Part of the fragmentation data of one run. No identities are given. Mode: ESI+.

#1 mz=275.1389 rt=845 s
>60%: 229.104; 242.061. 25-60%: 212.141; 228.082. 5-25%: 213.138; 214.097; 230.129; 232.970; 234.079; 238.128; 239.046; 240.104. <5%: 202.110; 211.168.

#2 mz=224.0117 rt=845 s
>60%: 182.924. 5-25%: 163.073; 165.007; 177.200; 182.030. <5%: 151.191; 163.988; 167.177; 178.021; 181.234; 184.007; 187.147; 194.036; 200.783.

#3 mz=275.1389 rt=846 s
>60%: 229.030; 242.113. 25-60%: 212.109; 228.074. 5-25%: 213.104; 214.219; 230.163; 230.997; 232.956; 233.914; 235.025; 238.191; 239.092; 240.099.

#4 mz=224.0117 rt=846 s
>60%: 182.889. 5-25%: 149.079; 163.153; 164.131; 165.093; 177.100; 181.936. <5%: 153.110; 167.177; 179.163; 183.878; 194.176; 195.149; 196.071.

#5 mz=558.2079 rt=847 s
>60%: 303.111. 5-25%: 243.109; 304.156; 504.050; 508.115; 522.111. <5%: 285.118; 371.062; 490.057; 496.046; 523.108.

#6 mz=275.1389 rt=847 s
>60%: 229.090. 25-60%: 212.128; 228.094; 230.176; 242.111. 5-25%: 201.213; 213.138; 215.065; 231.017; 233.056; 233.914; 235.033; 239.155; 240.063.

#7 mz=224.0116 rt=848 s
>60%: 182.959. 5-25%: 148.949; 163.161; 165.055; 177.199; 181.931; 187.108. <5%: 147.103; 159.115; 164.048; 178.119; 179.167; 195.207; 196.949.

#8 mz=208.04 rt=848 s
>60%: 147.080; 161.050; 166.865. 25-60%: 165.947. 5-25%: 121.042; 133.155; 143.158; 145.177; 148.097; 151.188; 156.097; 165.143; 171.113; 174.155.

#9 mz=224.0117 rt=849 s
>60%: 182.934. 5-25%: 163.178; 177.078; 181.881. <5%: 149.034; 164.126; 165.184; 167.071; 178.052; 180.132; 181.025; 184.014; 187.054; 195.145.

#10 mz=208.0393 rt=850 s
>60%: 147.065; 161.070; 166.861. 25-60%: 127.119; 145.177; 151.101; 166.089; 174.133. 5-25%: 121.021; 133.113; 143.145; 156.196; 165.065; 171.177.

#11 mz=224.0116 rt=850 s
>60%: 182.970. 5-25%: 149.033; 163.090; 177.112; 181.984. <5%: 142.959; 163.996; 165.212; 167.106; 181.151; 183.788; 187.140; 188.089; 191.887.

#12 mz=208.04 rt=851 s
>60%: 161.018; 166.925. 25-60%: 127.169; 147.183; 151.096; 166.010. 5-25%: 119.138; 139.016; 145.089; 156.170; 162.097; 164.992; 171.190; 174.115.

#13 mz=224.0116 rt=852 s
>60%: 182.943. 5-25%: 149.096; 162.997; 177.098; 182.056. <5%: 145.159; 159.003; 165.110; 178.231; 183.872; 200.880.

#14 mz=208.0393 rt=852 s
>60%: 166.106; 166.904. 25-60%: 127.073; 147.181; 151.184; 161.023. 5-25%: 123.016; 145.079; 148.146; 149.017; 156.049; 163.099; 171.177; 174.175.

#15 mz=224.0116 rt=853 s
>60%: 182.958. 5-25%: 163.154; 177.121; 181.096; 182.028. <5%: 149.092; 159.031; 164.205; 165.211; 178.121; 178.982; 187.049; 195.177; 195.996.

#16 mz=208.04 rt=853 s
>60%: 161.041; 167.013. 25-60%: 127.161; 166.011. 5-25%: 105.000; 133.064; 139.146; 142.869; 151.048; 163.125; 165.146; 174.119; 178.163; 181.100.

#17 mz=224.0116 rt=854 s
>60%: 182.968. 5-25%: 163.168; 177.084; 181.994. <5%: 149.062; 164.138; 165.184; 178.061; 179.082; 180.994; 185.889; 187.134; 193.940.

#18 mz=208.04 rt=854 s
>60%: 147.112; 161.025; 166.898. 25-60%: 145.142; 151.120; 166.017. 5-25%: 119.116; 123.068; 131.113; 139.180; 148.099; 152.082; 156.110; 165.062.

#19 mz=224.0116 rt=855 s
>60%: 182.930. 5-25%: 163.102; 177.092; 182.028. <5%: 139.062; 149.061; 151.113; 165.143; 167.118; 178.033; 180.974; 183.807; 187.242; 195.112.

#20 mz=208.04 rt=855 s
>60%: 147.068; 160.963; 166.935. 25-60%: 151.176; 166.034. 5-25%: 121.052; 123.053; 145.112; 148.041; 163.094; 165.020; 171.176; 174.209; 179.015.

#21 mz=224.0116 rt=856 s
>60%: 182.915. 5-25%: 149.148; 163.087; 164.069; 181.036; 181.999. <5%: 165.045; 167.173; 177.161; 178.069; 179.924; 183.983; 186.958; 196.200.

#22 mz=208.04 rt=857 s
>60%: 127.140; 147.184; 161.025; 166.059; 166.860. 25-60%: 151.069. 5-25%: 123.132; 133.125; 139.132; 162.077; 165.153; 171.175; 174.159; 177.795.

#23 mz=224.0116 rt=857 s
>60%: 182.893. 5-25%: 163.080; 165.141; 177.134; 182.038; 184.043. <5%: 149.082; 164.109; 167.102; 177.893; 179.084; 180.955; 187.011; 200.890.

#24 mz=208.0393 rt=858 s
>60%: 161.079; 166.889. 25-60%: 127.163; 145.073; 147.051; 165.996. 5-25%: 119.096; 149.134; 156.093; 162.138; 165.152; 171.080; 174.170; 181.134.

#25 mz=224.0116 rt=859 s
>60%: 182.879. 5-25%: 149.003; 163.110; 177.046; 181.084; 182.039. <5%: 164.209; 165.096; 167.124; 178.033; 179.073; 180.057; 184.082.

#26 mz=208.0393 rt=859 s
>60%: 147.136; 161.018; 166.980. 25-60%: 127.164; 166.121. 5-25%: 121.155; 123.113; 131.095; 133.101; 139.029; 145.125; 148.071; 151.169; 178.935.

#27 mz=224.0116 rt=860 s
>60%: 182.928. 5-25%: 149.063; 163.132; 177.086; 181.014; 182.016; 194.806. <5%: 151.152; 164.102; 167.047; 180.067; 183.927; 193.985; 196.215.

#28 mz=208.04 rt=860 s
>60%: 127.138; 147.097; 167.061. 25-60%: 161.040; 166.006. 5-25%: 119.081; 121.099; 143.061; 145.120; 148.092; 151.087; 162.137; 171.189; 174.081.

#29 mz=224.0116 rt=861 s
>60%: 182.986. 5-25%: 149.031; 163.177; 177.080; 181.984. <5%: 144.989; 153.044; 164.096; 166.208; 177.929; 184.013; 185.812; 187.138.

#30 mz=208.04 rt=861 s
>60%: 147.131. 25-60%: 161.090; 166.087; 166.961. 5-25%: 119.104; 133.146; 143.087; 145.109; 151.129; 156.079; 164.058; 165.037; 171.144; 174.108.

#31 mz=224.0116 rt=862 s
>60%: 182.902. 5-25%: 149.098; 163.136; 165.180; 177.093; 181.964. <5%: 145.143; 166.114; 167.134; 178.096; 181.011; 183.785; 187.061; 193.228.

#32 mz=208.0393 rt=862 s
>60%: 147.124. 25-60%: 161.020; 166.840; 171.077. 5-25%: 105.118; 119.104; 131.087; 133.055; 143.031; 148.137; 151.054; 156.147; 166.065; 174.184.

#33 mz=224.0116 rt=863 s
>60%: 182.933. 5-25%: 163.180; 165.148; 177.022; 181.920. <5%: 149.145; 164.146; 167.066; 178.165; 183.803; 187.203; 200.875.

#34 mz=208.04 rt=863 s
>60%: 147.132. 25-60%: 145.100; 161.036; 166.904. 5-25%: 119.127; 121.145; 131.081; 143.150; 148.190; 151.193; 156.097; 165.991; 171.185; 174.014.

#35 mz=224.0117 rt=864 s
>60%: 182.937. 5-25%: 163.052; 165.049; 177.128; 182.021. <5%: 135.155; 149.109; 161.925; 164.042; 174.041; 179.122; 181.116; 184.100; 195.170.

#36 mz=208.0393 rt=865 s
>60%: 147.069; 166.878. 25-60%: 127.140; 161.076; 166.050; 171.098. 5-25%: 105.041; 119.074; 123.121; 145.015; 148.193; 151.185; 156.139; 174.071.

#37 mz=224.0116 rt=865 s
>60%: 182.986. 5-25%: 163.064; 165.024; 177.154; 182.020. <5%: 145.169; 149.176; 164.153; 167.001; 178.118; 179.055; 181.000; 183.859; 196.089.

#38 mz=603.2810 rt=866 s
>60%: 315.117. 25-60%: 559.043. 5-25%: 245.246. <5%: 271.149.

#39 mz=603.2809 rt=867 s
>60%: 315.104. 25-60%: 559.081. 5-25%: 245.138.

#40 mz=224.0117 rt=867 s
>60%: 182.922. 5-25%: 163.058; 165.079; 181.976; 183.833; 195.148. <5%: 149.101; 177.158; 178.106; 179.157; 181.061; 187.153.

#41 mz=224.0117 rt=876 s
>60%: 182.910. 5-25%: 149.161; 163.044; 181.119; 182.078. <5%: 177.124; 184.024; 187.006.

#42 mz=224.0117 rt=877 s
>60%: 182.955. 5-25%: 163.054; 177.102; 181.015; 182.050. <5%: 100.133; 149.076; 164.178; 164.924; 168.179; 174.038; 184.071; 192.824; 197.156.

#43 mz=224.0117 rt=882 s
>60%: 182.913. 5-25%: 163.076; 177.070; 182.017; 183.851. <5%: 139.162; 148.981; 164.173; 167.082; 177.948; 179.148; 181.063; 194.102; 195.233.

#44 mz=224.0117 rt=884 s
>60%: 182.934. 5-25%: 163.113; 177.026; 182.034. <5%: 149.072; 165.063; 167.000; 178.145; 181.135; 186.973; 193.113; 193.924; 195.043.

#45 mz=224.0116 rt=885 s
>60%: 182.898. 5-25%: 163.069; 177.155; 180.888; 182.055. <5%: 178.205; 180.043; 183.813; 185.179; 200.947.

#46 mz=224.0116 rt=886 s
>60%: 182.915. 5-25%: 163.170; 177.088; 182.017; 187.144. <5%: 149.102; 164.130; 164.949; 166.838; 178.025; 179.107; 181.145; 195.076.

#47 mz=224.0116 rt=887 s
>60%: 182.983. 5-25%: 163.174; 177.070; 182.018. <5%: 139.084; 149.063; 165.130; 167.124; 178.203; 179.100; 181.055; 183.879; 187.183; 195.045.

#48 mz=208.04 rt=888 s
>60%: 127.164; 161.016; 166.050; 166.850. 25-60%: 147.137. 5-25%: 119.087; 123.109; 131.158; 133.152; 145.134; 151.109; 161.982; 165.088; 171.070.

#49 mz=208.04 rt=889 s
>60%: 160.993; 166.907. 25-60%: 127.112; 147.011; 151.096; 166.061. 5-25%: 139.123; 145.135; 149.019; 163.081; 164.972; 171.006; 179.059; 180.066.

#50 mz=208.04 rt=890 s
>60%: 127.108; 147.108; 166.840. 25-60%: 151.030; 160.974; 166.007. 5-25%: 123.106; 133.171; 139.171; 145.065; 149.087; 162.176; 165.058; 171.019.

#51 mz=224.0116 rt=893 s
>60%: 182.935. 5-25%: 163.089; 177.121; 182.057. <5%: 145.056; 149.041; 151.137; 164.106; 165.156; 166.927; 193.873; 194.995.

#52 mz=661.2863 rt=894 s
>60%: 389.049. 5-25%: 339.094; 371.013; 373.098. <5%: 611.102; 617.241.

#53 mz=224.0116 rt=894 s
>60%: 182.904. 5-25%: 163.065; 182.052. <5%: 149.127; 165.090; 166.975; 177.133; 180.919; 184.030; 187.147; 194.181; 195.212.

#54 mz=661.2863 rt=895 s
>60%: 389.091. 25-60%: 373.122. 5-25%: 339.080; 371.054; 617.111.

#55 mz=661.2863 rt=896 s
>60%: 389.134. 25-60%: 373.167. 5-25%: 339.107; 371.093; 617.080. <5%: 341.105.

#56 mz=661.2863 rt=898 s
>60%: 389.072. 25-60%: 373.158. 5-25%: 339.078; 371.099; 617.105. <5%: 245.221; 341.086.

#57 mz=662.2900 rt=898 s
>60%: 389.080. 25-60%: 373.140. 5-25%: 339.040; 341.108; 371.111; 374.119; 390.077; 617.129. <5%: 245.193; 618.102.

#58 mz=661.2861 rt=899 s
>60%: 373.050; 389.143. 5-25%: 245.109; 339.122; 341.165; 371.060; 617.063. <5%: 313.108; 611.097; 625.238.

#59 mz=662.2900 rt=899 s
>60%: 373.049; 389.088. 25-60%: 617.119. 5-25%: 245.078; 339.111; 341.120; 371.043; 374.126; 390.176; 618.110. <5%: 313.113; 585.047; 610.919; 625.179.

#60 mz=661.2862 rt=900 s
>60%: 373.112. 25-60%: 389.049; 617.123. 5-25%: 245.167; 339.150; 341.083; 371.090. <5%: 313.094; 506.109; 585.057; 610.157; 611.176; 624.971; 629.171.

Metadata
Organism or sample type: Thalassiosira pseudonana
Mass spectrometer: Thermo Scientific LTQ FT Ultra
Extract: 90:10 water:acetonitrile
Method: reverse phase LC, LTQ FT Ultra, ESI positive
Title: MetaboLights MTBLS144 - GNPS Dissolved organic matter produced by Thalassiosira pseudonana
Repository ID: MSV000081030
